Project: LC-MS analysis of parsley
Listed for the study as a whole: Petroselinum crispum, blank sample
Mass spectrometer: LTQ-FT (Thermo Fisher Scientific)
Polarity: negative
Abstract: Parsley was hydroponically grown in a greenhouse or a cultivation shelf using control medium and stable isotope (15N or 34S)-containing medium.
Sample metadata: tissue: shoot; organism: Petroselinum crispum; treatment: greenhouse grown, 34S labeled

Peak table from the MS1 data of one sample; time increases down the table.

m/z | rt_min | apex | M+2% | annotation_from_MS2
500.9202 | 9.66 | 1.4e5 | 48 |
386.9396 | 9.73 | 1.4e5 | 36 |
516.8973 | 9.76 | 3.3e5 | 36 |
272.9592 | 9.86 | 3.9e5 | 23 |
402.9170 | 9.92 | 3.5e5 | 3 |
532.8750 | 9.92 | 3.2e5 | 25 |
288.9367 | 9.92 | 2.6e5 | 11 |
662.8328 | 9.96 | 9.8e4 | - |
304.9143 | 10.00 | 1.0e5 | - |
418.8947 | 10.03 | 2.1e5 | 11 |
548.8529 | 10.03 | 1.7e5 | 10 |
632.7277 | 10.81 | 3.4e5 | 47 |
548.7665 | 10.81 | 3.3e5 | 36 |
716.6883 | 10.81 | 3.2e5 | 52 |
464.8053 | 10.81 | 2.7e5 | 29 |
800.6502 | 10.81 | 2.7e5 | 65 |
380.8439 | 10.81 | 2.5e5 | 22 |
884.6115 | 10.81 | 2.0e5 | 75 |
296.8826 | 10.81 | 1.6e5 | 18 |
968.5739 | 10.81 | 1.4e5 | 88 |
640.6806 | 11.09 | 1.1e5 | - |
556.7190 | 11.09 | 1.0e5 | - |
724.6411 | 11.09 | 9.8e4 | - |
565.0478 | 11.20 | 1.9e5 | - |
716.6884 | 11.24 | 3.1e5 | 55 |
800.6500 | 11.24 | 2.6e5 | 66 |
968.5726 | 11.24 | 1.4e5 | 93 |
632.7275 | 11.28 | 3.6e5 | 43 |
884.6109 | 11.28 | 2.0e5 | 73 |
550.7649 | 11.28 | 1.2e5 | - |
516.7766 | 11.35 | 1.0e5 | - |
684.6989 | 11.35 | 1.0e5 | - |
722.6542 | 11.39 | 1.4e5 | 47 |
806.6164 | 11.39 | 1.2e5 | - |
600.7380 | 11.39 | 1.1e5 | - |
464.8052 | 11.43 | 3.0e5 | - |
380.8439 | 11.43 | 2.8e5 | - |
548.7665 | 11.47 | 3.5e5 | - |
296.8825 | 11.47 | 2.1e5 | 20 |
622.6988 | 11.51 | 1.4e5 | - |
706.6601 | 11.51 | 1.2e5 | 99 |
790.6208 | 11.51 | 1.1e5 | 93 |
538.7377 | 11.55 | 1.3e5 | - |
487.1780 | 11.88 | 3.6e5 | 3 |
394.2308 | 11.88 | 2.1e5 | - |
291.1312 | 11.88 | 1.5e5 | - |
326.1094 | 12.09 | 1.5e5 | - |
181.0714 | 12.42 | 1.0e5 | - |
343.1247 | 12.48 | 3.1e5 | 2 |
389.1300 | 12.48 | 1.9e5 | - |
650.2146 | 12.48 | 1.7e5 | 5 |
549.1666 | 12.55 | 1.6e6 | 2 |
503.1616 | 12.55 | 7.2e5 | 2 |
1053.3351 | 12.55 | 4.5e5 | 12 |
539.1384 | 12.55 | 3.0e5 | 31 |
893.2976 | 12.55 | 2.9e5 | 9 |
1007.3295 | 12.55 | 1.6e5 | 13 |
891.2825 | 12.55 | 1.6e5 | - |
1043.3064 | 12.55 | 1.3e5 | 28 |
387.1146 | 12.59 | 1.2e5 | 4 |
165.0402 | 12.59 | 9.8e4 | - |
741.2293 | 12.62 | 5.0e5 | 6 |
679.2163 | 12.62 | 1.7e5 | - |
669.2089 | 12.66 | 8.6e5 | 5 |
1070.3272 | 12.66 | 3.1e5 | 11 |
711.2197 | 12.66 | 2.9e5 | 4 |
910.2898 | 12.66 | 1.5e5 | 9 |
581.1937 | 12.66 | 1.4e5 | - |
908.2735 | 12.66 | 1.4e5 | - |
639.1994 | 12.66 | 1.1e5 | 7 |
566.1568 | 12.69 | 2.0e6 | 3 |
509.1728 | 12.69 | 1.7e5 | - |
406.1205 | 12.72 | 2.7e5 | 2 |
551.1834 | 12.72 | 1.5e5 | 3 |
479.1621 | 12.72 | 1.0e5 | - |
376.1100 | 12.76 | 1.1e5 | - |
374.0943 | 12.87 | 1.5e5 | - |
579.1783 | 12.91 | 1.2e5 | - |
716.2105 | 12.91 | 1.2e5 | - |
891.2839 | 12.95 | 3.3e5 | 8 |
507.1573 | 12.95 | 1.6e5 | - |
908.2740 | 12.95 | 1.5e5 | - |
746.2196 | 12.98 | 3.7e6 | 5 |
1088.3375 | 12.98 | 5.3e5 | 12 |
477.1467 | 12.98 | 3.1e5 | 3 |
1430.4571 | 12.98 | 1.7e5 | 24 |
341.1089 | 13.05 | 1.6e6 | 2 |
404.1045 | 13.12 | 4.0e6 | 2 |
683.2249 | 13.15 | 1.8e6 | 5 |
1025.3414 | 13.15 | 6.4e5 | 11 |
387.1143 | 13.19 | 2.8e6 | 1 |
1071.3474 | 13.19 | 5.8e5 | 13 |
729.2297 | 13.22 | 6.9e6 | 6 |
341.1089 | 13.22 | 2.0e6 | - |
1367.4620 | 13.22 | 1.8e5 | 23 |
549.1674 | 13.33 | 9.9e5 | 2 |
719.2024 | 13.33 | 1.0e5 | 24 |
891.2832 | 13.37 | 5.0e5 | 7 |
191.0559 | 13.40 | 4.8e5 | - |
875.2866 | 13.43 | 1.4e6 | 7 |
1217.4044 | 13.43 | 1.8e5 | 17 |
533.1717 | 13.46 | 6.3e6 | 2 |
191.0562 | 13.46 | 1.1e6 | - |
695.2236 | 13.49 | 1.8e6 | 5 |
1037.3396 | 13.49 | 6.0e5 | 14 |
1199.3927 | 13.49 | 1.8e5 | 18 |
191.0556 | 13.55 | 1.3e6 | - |
383.1192 | 13.59 | 2.5e6 | 2 |
191.0559 | 13.59 | 1.4e6 | 1 |
192.0590 | 13.59 | 1.1e5 | - |
191.0563 | 13.62 | 1.3e6 | 1 |
763.1905 | 13.66 | 1.6e5 | 10 |
191.0556 | 13.73 | 9.8e5 | - |
191.0546 | 13.73 | 1.3e5 | - |
521.1720 | 13.79 | 2.7e5 | - |
209.0666 | 13.86 | 2.6e5 | - |
551.1824 | 13.89 | 1.1e6 | 3 |
209.0665 | 13.89 | 6.8e5 | - |
401.1301 | 13.89 | 1.7e5 | - |
683.2249 | 13.89 | 1.2e5 | 9 |
419.1406 | 13.92 | 4.0e5 | - |
1055.3510 | 13.92 | 1.7e5 | - |
713.2332 | 13.95 | 2.9e6 | 4 |
1217.4036 | 13.95 | 3.0e5 | 19 |
507.1932 | 13.95 | 2.0e5 | - |
603.1777 | 13.95 | 1.5e5 | - |
401.0938 | 13.95 | 1.2e5 | - |
679.1934 | 13.99 | 3.5e5 | - |
385.0989 | 13.99 | 1.5e5 | - |
769.2243 | 13.99 | 1.1e5 | - |
619.1722 | 14.02 | 5.5e5 | 4 |
605.1931 | 14.02 | 4.6e5 | 4 |
781.2240 | 14.02 | 3.2e5 | 8 |
175.0251 | 14.02 | 1.1e5 | - |
337.0776 | 14.04 | 5.1e5 | - |
441.0885 | 14.04 | 2.0e5 | - |
795.2029 | 14.04 | 1.7e5 | 9 |
819.2035 | 14.04 | 1.7e5 | 9 |
643.1724 | 14.04 | 1.5e5 | - |
175.0245 | 14.04 | 1.4e5 | - |
351.0570 | 14.04 | 1.4e5 | - |
308.0725 | 14.07 | 1.5e5 | - |
203.0199 | 14.53 | 1.6e5 | 2 |
545.1352 | 14.58 | 4.5e5 | 3 |
475.1302 | 15.04 | 1.4e5 | - |
533.1356 | 15.59 | 1.3e5 | 3 |
605.1931 | 20.66 | 2.6e5 | 3 |
337.0776 | 20.66 | 2.4e5 | 1 |
308.0724 | 20.69 | 2.5e5 | - |
619.1721 | 20.69 | 2.2e5 | 3 |
617.1517 | 20.69 | 1.3e5 | - |
615.1560 | 20.69 | 1.2e5 | - |
306.0767 | 20.69 | 9.9e4 | - |
685.1820 | 25.59 | 1.5e5 | 4 |
647.2029 | 25.83 | 2.2e5 | 4 |
538.1081 | 25.97 | 1.0e5 | 104 |
661.1819 | 26.10 | 4.0e5 | 4 |
538.1081 | 27.18 | 2.4e5 | 97 |
295.1035 | 27.18 | 1.6e5 | - |
421.1351 | 27.27 | 1.4e5 | 2 |
409.1715 | 28.02 | 2.0e5 | 1 |
443.1223 | 28.28 | 7.6e5 | 2 |
409.1714 | 28.77 | 2.0e5 | 1 |
447.1504 | 28.85 | 5.4e5 | 1 |
539.1980 | 29.02 | 1.0e5 | 2 |
353.1453 | 29.21 | 1.1e5 | - |
409.1353 | 29.86 | 1.0e5 | 1 |
299.0774 | 29.99 | 1.6e5 | 1 |
599.1617 | 29.99 | 9.9e4 | 4 |
361.1142 | 30.03 | 1.3e5 | - |
351.1297 | 30.42 | 1.4e5 | 1 |
513.1825 | 30.63 | 2.7e5 | 2 |
409.1715 | 30.67 | 1.4e6 | 1 |
773.3439 | 30.67 | 5.7e5 | 6 |
363.1662 | 30.71 | 2.7e5 | - |
795.2919 | 30.75 | 3.2e5 | 6 |
541.2141 | 30.94 | 1.8e5 | 2 |
741.2457 | 30.99 | 1.1e5 | 6 |
431.1193 | 31.02 | 1.4e6 | 1 |
863.2446 | 31.02 | 5.3e5 | 8 | C36H47O24-
650.2297 | 31.02 | 4.6e5 | 4 |
477.1251 | 31.06 | 2.9e5 | 2 |
747.1986 | 31.06 | 2.0e5 | 6 |
783.2563 | 31.06 | 1.1e5 | 6 |
315.0724 | 31.10 | 1.1e5 | - |
727.1927 | 31.21 | 2.8e5 | 5 |
375.1663 | 31.26 | 1.0e5 | - |
351.1299 | 31.30 | 1.0e5 | - |
395.1925 | 31.45 | 1.1e5 | 2 |
433.0986 | 31.49 | 3.7e5 | 2 |
409.1716 | 31.49 | 2.3e5 | - |
839.3181 | 31.49 | 1.2e5 | 9 |
363.1662 | 31.49 | 1.1e5 | - |
533.1515 | 31.61 | 1.1e5 | 3 |
475.1454 | 31.73 | 8.9e5 | 1 |
329.0880 | 31.87 | 1.6e5 | 1 |
411.1506 | 32.00 | 6.4e5 | 1 |
301.0567 | 32.13 | 1.8e5 | - |
301.0566 | 32.24 | 2.3e5 | 1 |
461.1299 | 32.32 | 2.4e5 | 1 |
447.1140 | 32.36 | 1.3e6 | 1 |
489.2189 | 32.61 | 1.7e5 | 2 |
393.1768 | 32.69 | 9.9e4 | 1 |
523.2034 | 32.77 | 1.2e5 | 3 |
365.1453 | 32.90 | 2.9e5 | 1 |
411.1509 | 32.90 | 1.7e5 | 2 |
391.1609 | 33.15 | 7.9e5 | 1 |
705.2604 | 33.18 | 6.5e5 | - |
479.1775 | 33.18 | 9.8e4 | 2 |
359.0984 | 33.31 | 6.2e5 | 1 |
719.2031 | 33.31 | 4.0e5 | 6 |
501.1250 | 33.59 | 1.9e5 | 3 |
423.1506 | 33.72 | 1.3e6 | 1 |
847.3079 | 33.72 | 2.1e5 | 7 |
525.2189 | 33.80 | 2.1e5 | 3 |
479.1773 | 33.80 | 1.1e5 | 2 |
645.2613 | 33.99 | 1.1e5 | 5 |
393.1769 | 33.99 | 1.1e5 | - |
533.2452 | 34.15 | 1.8e5 | 2 |
431.1556 | 34.28 | 2.7e6 | 1 |
477.1614 | 34.28 | 3.5e5 | 2 |
863.3184 | 34.28 | 2.4e5 | 7 |
379.1613 | 34.68 | 1.1e5 | - |
481.2295 | 34.72 | 1.3e5 | - |
527.2348 | 34.75 | 3.6e5 | 2 |
931.4020 | 34.75 | 1.6e5 | 12 |
405.1767 | 34.79 | 5.6e5 | 1 |
449.1665 | 34.79 | 5.4e5 | 1 |
899.3389 | 34.79 | 4.7e5 | 8 |
1061.3359 | 34.87 | 1.9e5 | 12 |
907.3090 | 34.87 | 1.6e5 | 8 |
503.1414 | 34.90 | 1.0e5 | - |
611.1615 | 34.94 | 1.5e6 | 5 |
457.1355 | 34.94 | 2.8e5 | 1 |
459.2088 | 34.97 | 1.0e5 | - |
1057.3045 | 35.01 | 3.9e5 | 13 |
903.2771 | 35.01 | 3.3e5 | 9 |
477.1620 | 35.01 | 1.2e5 | - |
923.3042 | 35.05 | 2.4e5 | 8 |
539.1989 | 35.05 | 1.6e5 | - |
985.3417 | 35.09 | 1.1e5 | 12 |
445.1350 | 35.17 | 6.0e6 | 1 |
891.2766 | 35.17 | 5.5e6 | 12 |
881.3294 | 35.17 | 5.9e5 | 9 |
965.2787 | 35.17 | 2.0e5 | 11 |
1337.4243 | 35.17 | 1.6e5 | 24 |
731.2042 | 35.21 | 6.9e5 | 7 |
813.3030 | 35.28 | 8.4e5 | - |
895.3083 | 35.28 | 3.0e5 | 7 |
285.0620 | 35.28 | 2.7e5 | - |
793.3134 | 35.31 | 6.2e5 | 5 |
393.1769 | 35.34 | 4.7e5 | 1 |
367.1612 | 35.34 | 3.7e5 | - |
413.1668 | 35.34 | 2.5e5 | 1 |
653.2302 | 35.38 | 1.9e5 | 5 |
633.2406 | 35.38 | 1.5e5 | - |
449.1670 | 35.41 | 1.4e5 | 2 |
481.1933 | 35.41 | 1.3e5 | - |
405.1771 | 35.41 | 1.0e5 | - |
285.0618 | 35.45 | 3.4e5 | - |
417.1407 | 35.45 | 1.3e5 | - |
539.2349 | 35.49 | 1.2e5 | - |
299.0774 | 35.65 | 2.0e5 | - |
599.1615 | 35.79 | 1.0e6 | 4 |
299.0774 | 35.79 | 8.5e5 | 1 |
687.2872 | 35.82 | 1.8e5 | 6 |
433.2084 | 35.82 | 1.4e5 | - |
773.2907 | 35.82 | 1.3e5 | 5 |
717.1878 | 35.90 | 8.6e5 | 6 |
623.2196 | 35.90 | 4.0e5 | 3 |
323.1351 | 35.90 | 3.9e5 | 1 |
741.2457 | 35.94 | 5.1e5 | 5 |
417.1036 | 35.98 | 9.0e6 | 1 |
835.2135 | 36.10 | 4.0e6 | 9 |
935.2674 | 36.10 | 1.7e5 | 12 |
843.2774 | 36.17 | 1.5e5 | 9 |
935.2310 | 36.17 | 1.3e5 | 12 |
1027.2570 | 36.20 | 1.3e5 | 15 |
609.1464 | 36.23 | 2.4e5 | 5 |
539.1986 | 36.23 | 1.3e5 | 2 |
595.1665 | 36.30 | 4.8e5 | 4 |
561.1465 | 36.34 | 1.2e5 | 4 |
457.1353 | 36.41 | 2.7e5 | 2 |
805.3346 | 36.55 | 1.5e5 | 7 |
379.1609 | 36.58 | 1.4e6 | 1 |
673.2917 | 36.58 | 8.5e5 | 5 |
425.1664 | 36.58 | 8.3e5 | 1 |
293.1243 | 36.58 | 4.8e5 | - |
863.3762 | 36.62 | 2.7e5 | 8 |
503.2349 | 36.62 | 1.7e5 | 2 |
483.2083 | 36.66 | 4.9e5 | 2 |
523.2038 | 36.66 | 1.1e5 | 2 |
521.1879 | 36.84 | 2.2e5 | - |
609.1459 | 36.90 | 1.8e6 | 4 |
505.1932 | 36.90 | 2.1e5 | - |
639.1572 | 36.90 | 1.7e5 | 6 |
459.1876 | 36.90 | 1.7e5 | - |
785.2870 | 36.97 | 9.8e5 | 7 |
935.2462 | 36.97 | 7.2e5 | 11 |
457.1356 | 36.97 | 3.5e5 | 2 |
507.2091 | 36.97 | 2.3e5 | - |
965.2575 | 36.97 | 1.6e5 | - |
833.3095 | 37.01 | 2.9e5 | 6 |
783.2362 | 37.01 | 1.9e5 | 9 |
843.3338 | 37.04 | 1.8e5 | 26 |
705.2619 | 37.08 | 3.9e5 | 6 |
751.2679 | 37.08 | 1.7e5 | 6 |
651.1926 | 37.12 | 1.2e7 | 7 |
977.2920 | 37.12 | 4.5e6 | 14 |
325.0930 | 37.12 | 3.2e6 | - |
769.2568 | 37.12 | 5.5e5 | 6 |
1303.3980 | 37.12 | 1.5e5 | 24 |
809.3094 | 37.16 | 7.4e5 | 7 |
483.2090 | 37.16 | 5.7e5 | 2 |
371.0990 | 37.16 | 1.3e5 | - |
619.2254 | 37.26 | 1.3e5 | 5 |
811.2784 | 37.30 | 2.7e5 | 9 |
1291.3612 | 37.30 | 1.0e5 | 26 |
965.2560 | 37.33 | 1.1e6 | 12 |
787.3037 | 37.33 | 1.6e5 | - |
639.1561 | 37.36 | 2.9e6 | 4 | C28H31O17-
485.1782 | 37.36 | 2.3e5 | 2 |
685.1614 | 37.39 | 1.0e6 | 5 |
1279.3227 | 37.39 | 4.1e5 | 20 |
1123.3739 | 37.39 | 1.0e5 | - |
497.1881 | 37.43 | 1.1e5 | - |
373.1507 | 37.53 | 2.1e5 | - |
593.1505 | 37.66 | 6.8e6 | 5 |
1187.3107 | 37.66 | 3.1e5 | 18 |
785.1935 | 37.66 | 2.9e5 | 7 |
531.1722 | 37.70 | 4.2e5 | 2 |
1025.3146 | 37.70 | 2.0e5 | 14 |
1055.3625 | 37.70 | 1.7e5 | 17 |
1125.3307 | 37.70 | 1.5e5 | 18 |
963.3358 | 37.74 | 1.3e5 | 10 |
603.1933 | 37.78 | 1.9e5 | 4 |
893.3661 | 37.82 | 3.2e5 | 8 |
431.1563 | 37.82 | 1.9e5 | - |
387.1665 | 37.82 | 1.1e5 | - |
685.1622 | 37.86 | 2.8e5 | 5 |
639.1572 | 37.86 | 1.3e5 | - |
695.1468 | 37.89 | 1.5e5 | - |
547.2613 | 37.96 | 1.6e5 | 3 |
507.2082 | 37.99 | 1.1e6 | 2 |
461.2028 | 37.99 | 8.2e5 | 1 |
909.3608 | 38.16 | 1.8e5 | 10 |
565.2500 | 38.20 | 1.1e6 | 3 |
519.2451 | 38.20 | 4.4e5 | 2 |
967.4026 | 38.23 | 2.6e5 | - |
401.1451 | 38.27 | 6.2e6 | 1 |
447.1506 | 38.27 | 4.0e6 | 1 |
849.3014 | 38.27 | 1.9e6 | 8 |
269.1035 | 38.27 | 1.4e5 | - |
757.2563 | 38.30 | 3.4e5 | 6 |
817.3141 | 38.34 | 1.8e5 | - |
1097.2989 | 38.37 | 9.0e5 | 17 |
737.2875 | 38.37 | 1.3e5 | 7 |
695.1455 | 38.46 | 3.4e6 | 6 |
651.1569 | 38.46 | 6.5e5 | 4 |
829.2199 | 38.46 | 2.1e5 | 8 |
1159.3738 | 38.46 | 2.0e5 | 20 |
509.2243 | 38.49 | 5.9e5 | 2 |
583.2038 | 38.49 | 3.1e5 | 3 |
1213.3840 | 38.49 | 1.5e5 | - |
463.2189 | 38.52 | 3.4e5 | - |
771.1992 | 38.52 | 1.2e5 | 9 |
1135.3739 | 38.52 | 1.2e5 | 17 |
563.2345 | 38.55 | 1.0e6 | 3 |
517.2293 | 38.55 | 6.8e5 | 2 |
325.0932 | 38.58 | 5.1e5 | - |
485.2244 | 38.58 | 5.1e5 | - |
439.2188 | 38.58 | 4.4e5 | 2 |
843.3291 | 38.62 | 5.7e5 | 7 |
459.1513 | 38.62 | 2.9e5 | 1 |
765.3186 | 38.65 | 5.0e5 | 7 |
789.3189 | 38.65 | 3.0e5 | 9 |
363.0925 | 38.65 | 1.4e5 | - |
785.2514 | 38.69 | 1.3e5 | - |
325.0930 | 38.76 | 1.6e6 | 1 |
651.1929 | 38.76 | 1.3e6 | 4 |
787.3035 | 38.76 | 1.3e5 | - |
1051.2565 | 38.86 | 1.4e6 | 15 |
1451.3228 | 38.89 | 4.8e5 | 26 |
519.1148 | 38.89 | 4.6e5 | 2 |
725.1561 | 38.93 | 7.4e6 | 7 |
681.1673 | 38.93 | 8.2e5 | 5 |
863.2986 | 38.93 | 2.4e5 | 11 |
769.1987 | 38.93 | 1.5e5 | - |
759.2723 | 38.93 | 1.3e5 | 7 |
1088.2407 | 38.93 | 1.3e5 | - |
583.2035 | 39.00 | 5.6e5 | 3 |
765.3187 | 39.00 | 1.6e5 | - |
791.3346 | 39.00 | 1.0e5 | 10 |
485.2243 | 39.07 | 3.9e5 | 2 |
511.2400 | 39.07 | 3.7e5 | 1 |
433.2082 | 39.07 | 3.4e5 | - |
465.2347 | 39.07 | 1.6e5 | - |
363.1664 | 39.07 | 1.2e5 | - |
695.1465 | 39.10 | 3.7e5 | 5 |
439.2188 | 39.10 | 3.1e5 | - |
